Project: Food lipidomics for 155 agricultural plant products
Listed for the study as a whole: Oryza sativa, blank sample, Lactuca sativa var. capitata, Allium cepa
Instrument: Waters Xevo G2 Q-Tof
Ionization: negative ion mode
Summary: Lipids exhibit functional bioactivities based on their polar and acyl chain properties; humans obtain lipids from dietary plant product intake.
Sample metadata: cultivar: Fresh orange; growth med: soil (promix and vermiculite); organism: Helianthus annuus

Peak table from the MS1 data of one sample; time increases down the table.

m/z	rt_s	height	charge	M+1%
871.643	381	4.1e2	-	-
826.637	381	2.6e2	-	-
911.677	381	2.6e2	-	-
726.656	381	2.2e2	-	-
123.056	381	2.0e2	-	-
940.548	381	1.8e2	-	-
1055.779	382	3.5e2	-	-
144.879	382	2.0e2	-	-
171.948	382	1.9e2	-	-
591.531	382	6.5e2	1	57
673.478	382	4.6e2	-	-
828.653	382	2.9e2	-	-
547.541	382	2.1e2	-	-
195.806	382	2.1e2	-	-
134.038	382	1.9e2	-	-
130.040	382	1.8e2	-	-
699.499	382	2.6e2	-	-
868.614	382	2.0e2	-	-
756.663	383	7.0e2	1	58
124.050	383	2.3e2	-	-
142.880	383	3.3e2	-	-
159.976	383	2.4e2	-	-
904.665	383	2.4e2	-	-
174.957	383	1.5e2	-	-
1443.919	383	2.2e2	-	-
1442.935	383	3.2e2	-	-
670.455	383	2.1e2	-	-
1104.749	384	4.8e2	-	-
871.619	384	4.0e2	1	74
790.629	384	3.0e2	-	-
1042.730	384	3.0e2	-	-
1074.752	384	2.4e2	-	-
672.473	384	6.6e2	-	-
1441.935	385	4.6e2	-	-
1069.776	385	3.6e2	-	-
124.053	385	2.1e2	-	-
322.708	385	2.1e2	-	-
758.650	385	1.8e2	-	-
1146.700	385	1.8e2	-	-
791.624	385	1.7e2	-	-
729.634	385	3.6e2	-	-
852.638	386	5.8e2	-	-
730.626	386	3.4e2	-	-
1068.770	386	5.0e2	-	-
1069.760	386	4.6e2	1	44
591.538	386	3.3e2	-	-
768.679	386	3.0e2	-	-
1106.695	386	2.7e2	-	-
802.547	386	1.9e2	-	-
967.643	386	1.6e2	-	-
123.055	386	1.5e2	-	-
1073.746	387	2.0e2	-	-
868.608	387	2.8e2	-	-
1068.748	387	4.1e2	-	-
691.432	387	3.9e2	-	-
127.051	387	1.6e2	-	-
694.459	387	4.3e2	-	-
195.814	387	1.9e2	-	-
694.449	388	3.9e2	-	-
843.583	388	3.0e2	-	-
873.674	388	4.5e2	-	-
1008.784	388	2.4e2	-	-
1103.726	388	4.8e2	-	-
670.453	388	2.5e2	-	-
698.486	388	1.8e2	-	-
197.807	389	4.9e2	-	-
1441.920	389	4.8e2	-	-
1443.902	389	3.1e2	-	-
952.527	389	1.5e2	-	-
953.510	389	2.0e2	1	53
952.504	389	1.5e2	-	-
199.802	389	2.1e2	-	-
871.625	389	4.4e2	-	-
144.880	390	2.8e2	-	-
159.974	390	2.1e2	-	-
734.469	390	1.9e2	-	-
833.517	390	1.6e2	-	-
692.435	390	3.5e2	-	-
669.450	391	5.4e2	-	-
1442.914	391	4.3e2	-	-
1033.776	391	2.6e2	-	-
547.552	391	1.8e2	-	-
148.047	391	1.6e2	-	-
696.471	391	5.2e2	-	-
827.610	391	4.9e2	-	-
322.711	391	1.5e2	-	-
938.536	391	3.2e2	-	-
802.568	391	2.6e2	-	-
886.690	391	2.4e2	-	-
916.697	391	2.2e2	-	-
673.486	391	1.8e2	-	-
828.586	391	1.7e2	-	-
1032.776	392	5.8e2	-	-
106.038	392	3.3e2	-	-
142.879	392	2.9e2	-	-
868.609	392	1.9e2	-	-
791.411	392	3.8e2	-	-
320.715	392	2.4e2	-	-
322.716	392	2.3e2	-	-
219.844	393	2.6e2	-	-
